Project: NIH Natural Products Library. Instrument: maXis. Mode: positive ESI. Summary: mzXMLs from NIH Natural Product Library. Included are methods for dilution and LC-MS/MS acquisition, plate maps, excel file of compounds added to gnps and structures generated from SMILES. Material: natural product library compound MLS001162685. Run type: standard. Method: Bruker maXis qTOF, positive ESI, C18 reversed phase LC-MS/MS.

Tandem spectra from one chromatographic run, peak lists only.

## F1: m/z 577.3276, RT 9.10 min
125.9856 [130]
168.9365 [235]
170.9333 [164]
188.9536 [142]
211.1387 [140]
222.9513 [255]
240.9576 [999]
242.9601 [421]
244.9678 [122]
306.8993 [152]
409.1487 [407]
410.1576 [196]
412.1377 [132]
575.3687 [191]

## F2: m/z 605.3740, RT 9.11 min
128.9562 [77]
129.9858 [91]
192.8861 [71]
224.0494 [68]
242.9298 [71]
269.9629 [74]
283.0273 [67]
366.9019 [76]
380.2140 [70]
425.2585 [71]
537.3954 [999]
538.3986 [535]
538.4620 [77]
539.3922 [149]

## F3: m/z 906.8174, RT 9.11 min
143.9319 [93]
158.9654 [525]
226.9530 [999]
228.9558 [86]
312.2909 [97]
362.9330 [384]
429.0882 [77]
430.9115 [213]
434.9002 [81]
498.9032 [91]
741.9183 [106]
839.5729 [84]
843.6031 [86]
904.0692 [82]

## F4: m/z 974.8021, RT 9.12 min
158.9664 [182]
182.0066 [121]
216.9243 [131]
226.9500 [999]
227.9690 [152]
244.0280 [131]
294.9310 [208]
329.0996 [131]
362.9303 [383]
430.9120 [250]
461.3949 [147]
537.3927 [159]
538.3923 [159]
770.8732 [121]

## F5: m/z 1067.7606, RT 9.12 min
158.9764 [93]
217.0533 [118]
226.9485 [226]
328.2625 [118]
371.2675 [112]
537.3937 [230]
538.4083 [249]
539.3946 [96]
551.4068 [175]
553.3722 [999]
553.9698 [100]
554.3723 [328]
554.3787 [193]
556.3990 [104]

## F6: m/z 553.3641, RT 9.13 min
99.1083 [265]
106.9494 [343]
165.1688 [312]
216.8599 [258]
263.9633 [250]
298.3439 [289]
313.1986 [367]
316.1949 [343]
477.7924 [289]
550.6282 [999]
551.3644 [539]
551.3951 [359]
551.4504 [297]
551.6336 [874]

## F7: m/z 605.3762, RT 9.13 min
226.9546 [66]
239.0942 [56]
267.0312 [68]
311.3224 [65]
324.8782 [60]
331.0126 [76]
369.1959 [53]
417.7484 [62]
537.3953 [999]
538.3980 [545]
539.3935 [134]
540.3923 [87]
570.3538 [63]
603.4090 [66]

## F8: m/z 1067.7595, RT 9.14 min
114.0642 [77]
216.8013 [100]
226.9583 [228]
313.1803 [124]
388.8566 [95]
420.8856 [104]
537.3922 [195]
538.3926 [168]
539.4187 [94]
550.2943 [82]
553.3723 [999]
554.3713 [400]
555.3691 [234]
556.3722 [185]

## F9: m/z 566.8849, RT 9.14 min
122.0977 [223]
158.9648 [626]
164.9464 [197]
213.1449 [189]
226.9525 [999]
227.2005 [197]
227.9559 [442]
265.1060 [189]
298.9152 [189]
362.9507 [171]
456.4791 [189]
563.3652 [180]
564.6312 [171]
565.1326 [171]

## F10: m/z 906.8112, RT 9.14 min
136.9975 [122]
158.9642 [246]
226.9534 [999]
227.9523 [120]
294.9429 [95]
355.0692 [95]
355.1518 [102]
362.9329 [235]
363.9373 [124]
390.1787 [111]
405.1849 [100]
430.9093 [195]
537.3907 [142]
839.5850 [126]

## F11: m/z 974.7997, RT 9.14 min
226.9522 [999]
256.1004 [234]
262.9037 [224]
324.0500 [209]
362.9340 [646]
395.2232 [268]
430.9125 [303]
430.9180 [303]
431.9337 [224]
498.8991 [209]
503.8763 [244]
538.3849 [373]
755.7523 [209]
812.8240 [288]

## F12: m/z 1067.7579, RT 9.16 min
158.9652 [74]
226.9500 [89]
282.9611 [57]
313.1855 [73]
469.6659 [70]
518.5823 [63]
537.3941 [150]
538.3922 [72]
539.3894 [57]
551.4185 [94]
553.3705 [999]
554.3682 [624]
555.3680 [199]
1065.7122 [66]

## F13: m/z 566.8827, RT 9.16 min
106.9556 [251]
111.1119 [187]
158.9641 [379]
224.9292 [187]
226.9520 [999]
227.9632 [208]
267.1743 [235]
283.2591 [235]
311.2909 [208]
429.1585 [251]
542.9747 [299]
564.3852 [443]
564.5698 [203]
565.3442 [235]

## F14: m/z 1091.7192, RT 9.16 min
226.9504 [229]
240.9612 [375]
242.9599 [290]
409.1526 [265]
410.1503 [122]
411.1423 [169]
412.1364 [90]
537.3972 [99]
577.3375 [999]
578.3408 [299]
579.3335 [782]
580.3359 [117]
581.3352 [87]
760.8220 [72]

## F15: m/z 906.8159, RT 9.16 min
158.9641 [174]
226.9536 [999]
229.1186 [177]
239.1004 [153]
241.0896 [170]
284.2693 [170]
294.9472 [174]
301.2563 [153]
362.9272 [379]
386.1517 [188]
430.9048 [218]
432.9561 [153]
537.4005 [498]
575.4034 [160]

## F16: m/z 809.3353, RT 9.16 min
158.9087 [246]
158.9657 [778]
226.9531 [999]
227.9512 [221]
229.8663 [207]
265.9740 [404]
298.3202 [226]
353.4023 [246]
366.9164 [221]
376.2506 [207]
380.9791 [202]
424.9838 [266]
537.3950 [886]
656.8941 [202]

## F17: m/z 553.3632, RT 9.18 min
97.0975 [589]
129.9345 [431]
298.3600 [568]
308.3200 [505]
314.1909 [526]
315.1830 [526]
338.6640 [579]
345.9328 [442]
520.7826 [452]
531.9744 [568]
550.6232 [704]
551.3449 [799]
551.6327 [999]
553.3657 [747]

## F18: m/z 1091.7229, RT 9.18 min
226.9514 [67]
240.9619 [259]
242.9575 [103]
306.9027 [91]
409.1476 [245]
410.1491 [91]
411.1446 [289]
577.2451 [74]
577.3351 [999]
577.4435 [78]
578.3410 [472]
579.2048 [68]
579.3363 [643]
580.3324 [108]

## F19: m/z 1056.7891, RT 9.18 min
537.3952 [721]
538.3998 [999]
539.3981 [474]
540.3978 [126]
541.3972 [32]

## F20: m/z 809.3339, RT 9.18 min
158.9645 [976]
159.9667 [384]
184.8829 [292]
226.9548 [999]
275.0489 [384]
293.1552 [330]
486.8445 [307]
520.2150 [307]
537.3973 [676]
538.3917 [277]
644.5162 [315]
671.2337 [353]
769.1558 [346]
773.4395 [361]

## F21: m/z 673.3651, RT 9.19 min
123.1158 [439]
129.9889 [401]
146.1539 [392]
226.9552 [411]
252.9789 [486]
311.2766 [430]
313.3061 [411]
370.1983 [495]
374.8233 [476]
428.1487 [486]
537.3909 [980]
538.3946 [999]
539.3792 [401]
630.9059 [401]

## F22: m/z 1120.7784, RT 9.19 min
226.9517 [108]
301.1525 [105]
371.1640 [105]
389.7855 [100]
401.9505 [118]
416.9838 [118]
429.8554 [110]
481.0432 [113]
537.3967 [999]
538.3898 [316]
539.4058 [171]
578.8552 [103]
735.0981 [146]
963.6355 [110]

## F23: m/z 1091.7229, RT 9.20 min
226.9531 [191]
240.9580 [294]
242.9603 [93]
322.3293 [67]
409.1462 [446]
409.4833 [54]
411.1457 [243]
532.7419 [54]
577.3361 [999]
578.3407 [330]
579.3373 [539]
579.4260 [60]
580.3388 [217]
581.3362 [68]

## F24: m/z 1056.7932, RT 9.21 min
537.3962 [906]
538.4000 [999]
539.3981 [400]
540.3981 [139]
541.3981 [34]

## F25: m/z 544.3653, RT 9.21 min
116.9391 [433]
134.9441 [749]
162.9382 [774]
180.9465 [591]
182.9386 [408]
190.9701 [425]
217.9782 [433]
218.9961 [999]
222.9839 [416]
223.9752 [425]
236.9757 [475]
247.0240 [491]
329.1149 [691]
509.1472 [633]

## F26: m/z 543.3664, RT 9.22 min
124.0808 [475]
162.9352 [720]
164.9338 [442]
180.9446 [500]
219.0080 [450]
220.9725 [524]
231.0026 [467]
252.9699 [418]
329.1129 [966]
331.1081 [999]
403.1488 [876]
510.3668 [434]
521.0333 [467]
540.4030 [966]

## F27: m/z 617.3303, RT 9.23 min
146.9423 [549]
160.9332 [355]
162.9386 [504]
180.9483 [535]
219.0013 [340]
222.9861 [345]
230.9990 [350]
232.9933 [365]
240.9597 [699]
242.9601 [475]
245.0119 [450]
331.1206 [544]
409.1517 [465]
577.3376 [999]

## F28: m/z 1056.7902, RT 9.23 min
537.3951 [972]
538.3997 [999]
539.3981 [528]
540.3957 [137]
541.4012 [32]
543.3786 [25]

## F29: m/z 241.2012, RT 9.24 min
95.0882 [317]
104.9276 [534]
122.1001 [346]
123.1169 [999]
124.8424 [228]
126.9101 [317]
139.1140 [504]
188.1095 [168]
197.1130 [406]
236.8685 [218]

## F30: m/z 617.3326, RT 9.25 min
104.8808 [370]
131.9594 [404]
162.9367 [542]
168.9346 [503]
180.9471 [668]
230.9946 [410]
233.0186 [609]
240.9647 [906]
242.9588 [999]
327.0850 [490]
329.1131 [437]
331.1089 [615]
409.1468 [509]
577.3354 [615]
